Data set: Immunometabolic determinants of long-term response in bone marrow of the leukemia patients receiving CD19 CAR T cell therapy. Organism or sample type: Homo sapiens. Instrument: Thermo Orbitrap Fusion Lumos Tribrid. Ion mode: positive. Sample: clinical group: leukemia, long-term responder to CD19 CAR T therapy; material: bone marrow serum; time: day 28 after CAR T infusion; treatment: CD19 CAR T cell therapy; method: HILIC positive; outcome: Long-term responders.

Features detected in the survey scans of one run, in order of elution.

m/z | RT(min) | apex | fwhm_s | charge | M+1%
170.117 | 2.24 | 2.2e5 | 5 | - | -
86.060 | 2.25 | 8.0e5 | 19 | - | -
217.105 | 2.25 | 5.4e5 | 14 | - | -
427.361 | 2.25 | 4.9e5 | 71 | - | -
380.125 | 2.25 | 5.4e5 | 22 | - | -
249.160 | 2.25 | 3.9e5 | 29 | - | -
579.236 | 2.25 | 3.4e5 | 10 | - | -
362.208 | 2.26 | 6.6e5 | 7 | - | -
104.992 | 2.26 | 2.2e5 | 4 | - | -
90.789 | 2.27 | 3.5e5 | 19 | - | -
361.206 | 2.27 | 3.4e5 | 5 | - | -
376.130 | 2.28 | 1.6e6 | 19 | 1 | 20
150.058 | 2.28 | 4.9e5 | 16 | - | -
675.543 | 2.28 | 4.1e5 | 52 | - | -
90.788 | 2.28 | 4.0e5 | 18 | - | -
354.863 | 2.28 | 3.8e5 | 12 | - | -
369.666 | 2.28 | 3.7e5 | 5 | - | -
90.537 | 2.29 | 2.0e6 | 15 | - | -
146.082 | 2.29 | 4.5e5 | 4 | - | -
392.125 | 2.30 | 1.6e6 | 17 | 1 | 20
403.178 | 2.30 | 7.4e5 | 9 | - | -
349.138 | 2.30 | 2.2e5 | 4 | - | -
90.539 | 2.31 | 1.4e6 | 15 | - | -
147.076 | 2.31 | 8.8e5 | 18 | - | -
378.110 | 2.31 | 5.8e5 | 14 | - | -
262.107 | 2.31 | 5.7e5 | 14 | - | -
394.140 | 2.31 | 3.8e5 | 13 | - | -
248.009 | 2.31 | 2.5e5 | 13 | - | -
178.291 | 2.32 | 1.5e6 | 4 | - | -
261.131 | 2.32 | 2.8e5 | 18 | - | -
362.201 | 2.33 | 9.7e5 | 14 | - | -
104.107 | 2.33 | 4.1e5 | 15 | - | -
114.066 | 2.33 | 2.8e5 | 7 | - | -
338.114 | 2.33 | 2.7e5 | 11 | - | -
168.982 | 2.34 | 2.4e5 | 14 | - | -
162.055 | 2.35 | 2.6e5 | 19 | - | -
160.965 | 2.36 | 3.8e5 | 14 | - | -
170.118 | 2.36 | 2.4e5 | 35 | - | -
81.070 | 2.36 | 2.4e5 | 5 | - | -
99.055 | 2.37 | 7.5e5 | 4 | - | -
378.146 | 2.37 | 4.5e5 | 12 | - | -
299.139 | 2.37 | 2.7e5 | 15 | - | -
274.274 | 2.37 | 2.4e5 | 11 | - | -
290.032 | 2.38 | 1.8e6 | 11 | - | -
348.135 | 2.38 | 1.8e6 | 18 | 1 | 18
271.025 | 2.38 | 9.4e5 | 13 | - | -
97.076 | 2.38 | 8.5e5 | 32 | - | -
346.120 | 2.38 | 5.4e5 | 11 | - | -
350.115 | 2.38 | 3.4e5 | 19 | - | -
336.136 | 2.38 | 3.2e5 | 3 | - | -
219.090 | 2.38 | 2.7e5 | 26 | - | -
191.154 | 2.38 | 2.7e5 | 14 | - | -
116.071 | 2.38 | 2.1e5 | 6 | - | -
267.084 | 2.38 | 2.1e5 | 24 | - | -
180.102 | 2.38 | 2.0e5 | 3 | - | -
102.128 | 2.39 | 1.4e6 | 19 | - | -
364.129 | 2.39 | 5.7e5 | 19 | - | -
480.345 | 2.39 | 2.7e5 | 15 | - | -
267.142 | 2.40 | 2.3e5 | 17 | - | -
578.254 | 2.40 | 2.1e5 | 15 | - | -
369.672 | 2.41 | 2.1e5 | 5 | - | -
170.071 | 2.42 | 1.0e6 | 40 | - | -
253.105 | 2.42 | 8.5e5 | 24 | - | -
338.342 | 2.42 | 6.1e5 | 18 | - | -
229.999 | 2.42 | 5.3e5 | 5 | - | -
362.208 | 2.42 | 4.4e5 | 4 | - | -
121.072 | 2.42 | 2.9e5 | 9 | - | -
246.152 | 2.42 | 2.6e5 | 12 | - | -
148.063 | 2.42 | 1.8e5 | 16 | - | -
228.196 | 2.43 | 1.3e6 | 85 | - | -
279.078 | 2.43 | 1.0e6 | 22 | - | -
219.057 | 2.43 | 5.2e5 | 86 | - | -
338.114 | 2.43 | 2.3e5 | 13 | - | -
214.180 | 2.43 | 2.0e5 | 8 | - | -
81.070 | 2.43 | 2.0e5 | 28 | - | -
583.254 | 2.43 | 1.8e5 | 10 | - | -
338.158 | 2.44 | 3.4e5 | 50 | - | -
336.326 | 2.44 | 3.1e5 | 34 | - | -
156.138 | 2.44 | 3.0e5 | 97 | - | -
291.032 | 2.44 | 2.8e5 | 11 | - | -
285.123 | 2.44 | 2.3e5 | 15 | - | -
547.359 | 2.44 | 2.2e5 | 16 | - | -
280.264 | 2.44 | 2.2e5 | 26 | - | -
212.165 | 2.44 | 2.1e5 | 22 | - | -
102.128 | 2.45 | 1.5e6 | 3 | - | -
282.279 | 2.45 | 4.3e5 | 8 | - | -
234.087 | 2.45 | 2.4e5 | 28 | - | -
287.111 | 2.45 | 1.9e5 | 5 | - | -
211.993 | 2.46 | 2.9e5 | 21 | - | -
277.155 | 2.46 | 1.8e5 | 27 | - | -
165.983 | 2.46 | 1.8e5 | 12 | - | -
732.553 | 2.46 | 1.7e5 | 24 | - | -
203.062 | 2.47 | 4.6e5 | 90 | - | -
196.145 | 2.47 | 2.6e5 | 9 | - | -
205.134 | 2.48 | 2.4e5 | 38 | - | -
354.337 | 2.48 | 1.8e5 | 29 | - | -
163.148 | 2.48 | 1.8e5 | 17 | - | -
253.021 | 2.49 | 5.5e5 | 32 | - | -
362.194 | 2.49 | 4.2e5 | 3 | - | -
276.196 | 2.49 | 2.1e5 | 27 | - | -
